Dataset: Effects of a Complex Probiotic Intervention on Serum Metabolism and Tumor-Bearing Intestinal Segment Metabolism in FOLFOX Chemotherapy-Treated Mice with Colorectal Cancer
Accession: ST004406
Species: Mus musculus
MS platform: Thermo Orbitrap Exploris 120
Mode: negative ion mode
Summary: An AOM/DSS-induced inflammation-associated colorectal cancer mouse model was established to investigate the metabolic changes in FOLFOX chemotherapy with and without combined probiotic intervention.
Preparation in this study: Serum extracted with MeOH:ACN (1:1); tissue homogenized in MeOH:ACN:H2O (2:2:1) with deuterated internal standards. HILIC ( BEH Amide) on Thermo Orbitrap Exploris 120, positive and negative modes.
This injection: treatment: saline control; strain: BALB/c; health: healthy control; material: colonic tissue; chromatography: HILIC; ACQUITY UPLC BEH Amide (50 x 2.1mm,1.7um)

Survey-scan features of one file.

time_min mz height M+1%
4.19 236.987 4.1e5 -
4.19 311.975 2.1e5 -
4.19 301.052 1.5e5 -
4.19 467.033 1.5e5 -
4.20 328.991 5.6e5 -
4.20 376.042 5.3e5 -
4.20 244.022 2.9e5 -
4.20 398.026 1.7e5 -
4.21 383.014 8.6e5 -
4.21 369.020 4.6e5 11
4.21 270.985 4.4e5 -
4.21 349.053 4.0e5 -
4.21 274.032 1.8e5 -
4.21 396.053 1.5e5 -
4.22 281.014 5.4e5 -
4.22 204.014 5.0e5 -
4.22 338.038 3.6e5 -
4.22 243.027 3.3e5 -
4.22 314.964 1.6e5 -
4.23 300.048 1.7e6 -
4.23 254.014 5.7e5 7
4.23 196.985 4.0e5 -
4.23 235.008 2.4e5 -
4.23 243.061 1.5e5 -
4.24 350.987 5.5e5 -
4.24 146.965 5.3e5 -
4.24 368.998 2.8e5 -
4.24 199.001 2.3e5 -
4.24 195.905 1.5e5 -
4.24 390.979 1.5e5 -
4.25 261.072 1.3e6 10
4.25 211.996 1.1e6 -
4.25 282.974 7.4e5 -
4.25 255.985 6.9e5 -
4.25 315.022 4.6e5 -
4.25 132.995 4.1e5 -
4.25 221.059 2.2e5 -
4.25 281.978 2.0e5 -
4.25 283.027 1.5e5 -
4.27 210.972 1.8e6 -
4.27 275.088 1.7e6 12
4.27 194.905 9.4e5 -
4.27 330.995 5.5e5 14
4.27 209.975 4.9e5 -
4.27 117.019 4.1e5 -
4.27 205.035 3.7e5 -
4.27 154.062 3.0e5 -
4.27 297.069 1.9e5 -
4.27 460.062 1.9e5 -
4.27 482.100 1.7e5 -
4.28 426.020 8.8e5 10
4.28 247.056 2.5e5 -
4.28 312.986 1.8e5 -
4.29 338.065 5.9e5 -
4.29 196.976 2.5e5 -
4.29 274.140 2.1e5 -
4.29 273.001 1.8e5 -
4.30 232.952 1.9e6 -
4.30 244.969 1.8e6 4
4.30 254.899 8.7e5 -
4.30 322.043 7.5e5 10
4.30 415.003 4.0e5 -
4.30 285.996 3.4e5 -
4.30 347.001 3.2e5 -
4.30 370.923 2.4e5 -
4.30 581.131 2.3e5 -
4.30 326.988 2.1e5 -
4.30 384.994 2.0e5 -
4.30 324.972 1.8e5 -
4.30 239.952 1.8e5 -
4.30 252.942 1.8e5 -
4.30 288.995 1.7e5 -
4.30 196.894 1.7e5 -
4.30 266.951 1.5e5 -
4.31 310.929 9.7e5 -
4.31 214.941 7.7e5 -
4.31 581.085 6.2e5 19
4.31 176.956 3.3e5 -
4.31 348.915 2.7e5 20
4.31 274.933 2.6e5 14
4.31 258.959 2.4e5 -
4.31 307.993 2.3e5 -
4.31 332.938 2.3e5 -
4.31 436.986 1.5e5 -
4.32 311.975 5.5e5 -
4.34 289.032 1.0e6 9
4.34 287.952 9.1e5 -
4.34 290.944 2.3e5 -
4.34 272.882 2.3e5 -
4.34 198.954 1.8e5 -
4.35 200.965 3.2e5 -
4.35 189.003 1.5e5 -
4.36 362.049 1.5e6 12
4.36 314.975 1.3e6 -
4.36 201.025 9.3e5 -
4.36 289.114 6.0e5 -
4.36 173.965 4.2e5 -
4.36 325.008 2.5e5 -
4.36 143.991 2.3e5 -
4.36 384.031 2.2e5 -
4.36 110.970 1.9e5 -
4.37 217.002 7.9e5 -
4.37 610.111 6.7e5 24
4.37 289.948 4.3e5 -
4.37 235.953 3.8e5 -
4.37 101.980 2.5e5 -
4.37 172.957 2.3e5 -
4.37 184.001 2.1e5 -
4.37 154.947 1.7e5 -
4.38 262.952 5.6e5 -
4.38 340.930 1.6e5 -
4.39 425.079 1.1e6 16
4.39 294.992 6.3e5 12
4.39 311.975 3.7e5 -
4.39 447.061 1.9e5 -
4.41 553.090 5.8e5 -
4.41 372.969 3.1e5 -
4.41 293.996 1.6e5 -
4.42 341.024 4.5e5 -
4.42 370.999 1.8e5 -
4.42 336.999 1.7e5 -
4.43 177.003 8.4e5 -
4.43 378.980 7.6e5 -
4.43 519.050 7.1e5 15
4.43 349.016 5.7e5 -
4.43 286.980 3.8e5 -
4.43 394.954 2.6e5 -
4.43 298.930 2.5e5 -
4.43 376.028 2.2e5 -
4.43 498.939 2.0e5 -
4.43 312.854 1.7e5 -
4.44 415.003 7.5e5 9
4.44 476.957 5.4e5 -
4.44 331.006 4.8e5 -
4.44 574.933 2.9e5 -
4.44 492.931 1.9e5 -
4.44 208.946 1.6e5 -
4.45 310.956 9.3e5 -
4.45 254.899 6.6e5 -
4.45 357.980 5.5e5 -
4.45 347.001 3.9e5 -
4.45 184.985 2.5e5 -
4.45 273.001 2.0e5 -
4.45 312.917 2.0e5 -
4.45 523.056 1.8e5 -
4.45 285.996 1.7e5 -
4.46 582.116 1.8e6 -
4.46 252.951 6.1e5 -
4.46 252.942 4.6e5 -
4.46 264.951 2.4e5 -
4.46 326.988 2.0e5 -
4.46 242.990 1.9e5 -
4.47 344.985 2.7e5 -
4.49 322.956 3.0e5 -
4.49 379.928 2.0e5 -
4.49 673.858 1.7e5 -
4.50 136.964 1.5e6 -
4.50 387.116 3.6e5 -
4.50 400.988 3.5e5 -
4.50 373.921 3.4e5 -
4.50 222.014 3.3e5 -
4.50 275.944 3.3e5 -
4.50 303.012 3.2e5 15
4.50 219.977 3.0e5 -
4.50 240.974 2.5e5 -
4.50 477.906 2.2e5 -
4.50 591.856 1.7e5 -
4.50 569.874 1.6e5 -
4.50 395.902 1.6e5 -
4.50 377.920 1.6e5 -
4.50 493.880 1.5e5 -
4.50 234.941 1.5e5 -
4.51 329.986 1.3e6 -
4.51 259.970 1.0e6 -
4.51 357.946 9.4e5 -
4.51 672.937 5.0e5 -
4.51 596.942 3.5e5 -
4.51 454.975 3.0e5 -
4.51 715.980 2.9e5 -
4.51 498.966 2.9e5 -
4.51 196.985 2.4e5 -
4.51 618.002 2.3e5 -
4.51 813.957 2.1e5 -
4.51 416.964 2.1e5 -
4.51 400.040 1.7e5 -
4.51 353.001 1.5e5 -
4.51 716.901 1.5e5 -
4.51 737.963 1.5e5 -
4.52 455.924 5.1e5 -
4.52 281.030 4.4e5 -
4.52 694.919 4.2e5 -
4.52 574.960 4.2e5 -
4.52 471.898 2.9e5 -
4.52 792.895 2.1e5 -
4.52 770.913 2.0e5 -
4.52 575.882 1.9e5 -
4.52 476.983 1.7e5 -
4.53 335.965 4.7e5 -
4.53 433.941 3.9e5 -
4.53 531.918 3.4e5 -
4.53 553.901 3.2e5 -
4.53 651.876 2.6e5 -
4.53 268.982 1.8e5 -
4.53 710.893 1.7e5 -
4.54 158.925 4.0e5 -
4.54 390.899 2.4e5 -
4.54 330.095 1.5e5 -
4.55 305.068 1.2e6 27
4.55 209.029 5.0e5 -
4.55 400.027 2.5e5 -
4.55 731.101 2.0e5 -
4.55 667.062 1.6e5 -
4.56 709.119 9.8e5 26
4.56 198.964 3.6e5 -
4.56 165.040 3.5e5 -
4.56 633.125 2.0e5 -
4.58 358.964 1.1e6 10
4.58 286.980 4.3e5 -
4.60 638.988 1.6e5 -
4.61 519.030 4.7e5 -
4.61 421.053 3.2e5 -
4.61 323.077 2.8e5 -
4.61 617.006 2.3e5 -
4.61 714.983 2.0e5 -
4.62 392.071 2.6e5 -
4.62 541.012 1.8e5 -
4.63 168.042 1.7e6 5
4.63 378.011 1.1e6 6
4.63 561.077 5.8e5 15
4.63 659.053 4.1e5 17
4.63 463.100 3.8e5 -
4.63 757.030 2.9e5 -
4.63 425.144 1.9e5 -
4.63 545.103 1.6e5 -
4.64 475.988 1.6e6 -
4.64 497.970 6.1e5 -
4.64 513.944 2.5e5 -
4.64 362.037 2.5e5 -
4.64 415.967 2.1e5 -
4.64 671.941 2.0e5 -
4.64 583.059 2.0e5 -
4.64 681.035 1.9e5 -
4.64 611.920 1.8e5 -
4.64 855.006 1.8e5 -
4.65 573.964 6.8e5 -
4.65 399.993 5.5e5 -
4.65 595.947 4.8e5 -
4.65 693.923 2.8e5 -
4.65 779.012 1.7e5 -
4.65 791.899 1.5e5 -
4.67 617.929 1.5e5 -
4.68 519.953 1.5e5 -
4.69 338.987 3.3e5 -
4.69 291.082 1.6e5 -
4.70 194.937 6.9e5 -
4.72 412.882 8.2e5 -
4.72 334.878 6.9e5 6
4.72 198.917 5.7e5 -
4.72 330.879 4.4e5 -
4.72 512.821 1.9e5 -
4.72 510.859 1.6e5 -
4.73 196.894 2.0e6 -
4.73 186.964 1.3e6 3
4.73 314.904 1.3e6 -
4.73 216.928 1.3e6 -
4.73 236.902 1.0e6 -
4.73 232.901 4.3e5 -
4.73 428.855 3.7e5 -
4.73 434.864 3.6e5 -
4.73 532.841 2.6e5 -
4.73 197.894 2.6e5 -
4.73 548.814 2.3e5 -
4.74 254.912 1.8e6 -
4.74 314.879 4.5e5 -
4.74 450.838 2.8e5 -
4.74 174.937 1.7e5 -
4.77 228.920 1.4e6 -
4.77 454.837 2.0e5 -
4.78 271.938 1.7e5 25
4.79 467.034 4.5e5 -
4.79 586.993 2.0e5 -
4.79 565.010 1.7e5 -
4.80 173.104 1.6e6 7
4.80 391.039 3.3e5 -
4.80 255.106 2.8e5 -
4.80 489.017 2.7e5 -
4.80 369.057 1.6e5 -
4.81 269.942 3.6e5 -
4.81 293.062 3.6e5 -
4.81 271.080 3.2e5 -
4.81 156.936 2.4e5 -
4.82 270.938 1.4e6 -
4.82 309.036 1.5e5 -
4.84 111.008 7.1e5 -
4.84 159.965 3.8e5 -
4.86 145.098 5.6e5 8
4.86 265.056 1.8e5 -
4.87 281.014 2.5e5 -
4.88 323.145 2.8e5 -
4.89 421.121 1.7e5 -
4.90 191.010 1.5e5 -
4.91 191.007 1.5e5 -
4.93 118.998 5.2e5 -
4.99 336.886 4.8e5 -
4.99 209.975 3.1e5 -
5.01 90.027 1.7e5 -
5.03 330.995 3.3e5 -
5.03 116.982 2.5e5 -
5.06 246.949 4.1e5 -
5.07 306.856 3.1e5 -
5.07 356.860 2.4e5 -
5.08 274.989 2.2e5 -
5.08 385.005 1.6e5 -
5.09 294.992 9.3e5 -
5.09 116.928 5.7e5 -
5.09 313.003 5.1e5 -
5.09 472.820 1.7e5 -
5.11 312.854 5.2e5 -
5.11 352.860 3.3e5 -
5.11 293.996 2.4e5 -
5.11 284.918 1.5e5 -
5.11 396.854 1.5e5 -
5.12 276.894 2.6e5 -
5.12 314.858 1.9e5 -
5.13 287.952 1.6e6 -
5.13 289.948 7.4e5 14
5.13 348.915 4.6e5 18
5.13 274.871 3.8e5 -
5.13 371.973 3.5e5 -
5.13 352.848 1.8e5 22
5.14 372.969 1.3e6 15
5.14 195.905 1.0e6 -
5.14 365.929 4.3e5 -
5.14 310.854 3.7e5 -
5.14 192.911 3.6e5 -
5.14 309.855 3.2e5 -
5.14 274.880 2.3e5 -
5.14 260.975 1.9e5 -
5.15 252.923 1.1e6 -
5.15 340.930 9.2e5 16
5.15 312.890 6.3e5 15
5.15 350.859 5.5e5 24
5.15 330.901 4.3e5 16
5.15 450.947 2.6e5 23
5.15 311.855 2.3e5 -
5.15 308.854 1.9e5 -
5.16 234.913 1.4e6 -
5.16 262.952 1.3e6 -
5.16 178.972 8.4e5 -
5.16 273.882 6.0e5 -
5.16 444.903 4.0e5 26
5.16 290.945 3.9e5 -
5.16 196.903 3.3e5 -
5.16 240.870 1.9e5 -
5.16 388.831 1.8e5 -
5.16 418.902 1.8e5 26
5.16 312.007 1.5e5 -
5.18 366.926 1.8e6 16
5.18 82.954 6.9e5 -
5.18 298.930 3.8e5 -
5.18 390.980 3.0e5 18
5.18 390.831 2.3e5 19
5.18 311.168 2.3e5 21
5.18 387.832 1.7e5 -
5.18 294.905 1.6e5 -
5.19 254.883 1.9e5 -
5.19 272.893 1.6e5 -
5.19 301.905 1.5e5 -
5.19 499.148 1.5e5 31
5.20 166.983 5.8e5 -
5.20 154.062 2.5e5 -
5.20 200.943 2.1e5 -
5.20 263.951 1.5e5 -
5.21 84.951 2.3e5 -
5.22 181.947 3.7e5 -
5.24 282.957 2.2e5 -
5.24 173.965 1.9e5 -
5.25 154.947 9.4e5 -
5.26 247.989 3.6e5 -
5.26 232.924 3.4e5 -
5.26 227.004 2.4e5 -
5.27 172.957 1.3e6 -
5.29 236.952 2.9e5 16
5.30 232.978 2.2e5 -
5.30 237.950 1.6e5 -
5.30 278.000 1.6e5 -
5.31 336.898 3.5e5 -
5.32 313.930 7.2e5 -
5.32 314.928 2.0e5 -
5.32 196.994 1.9e5 -
5.36 223.019 1.9e5 -
5.40 258.921 1.9e5 -
5.40 275.934 1.6e5 -
5.43 278.928 1.7e5 -
5.50 276.931 6.0e5 -
5.51 340.923 3.5e5 -
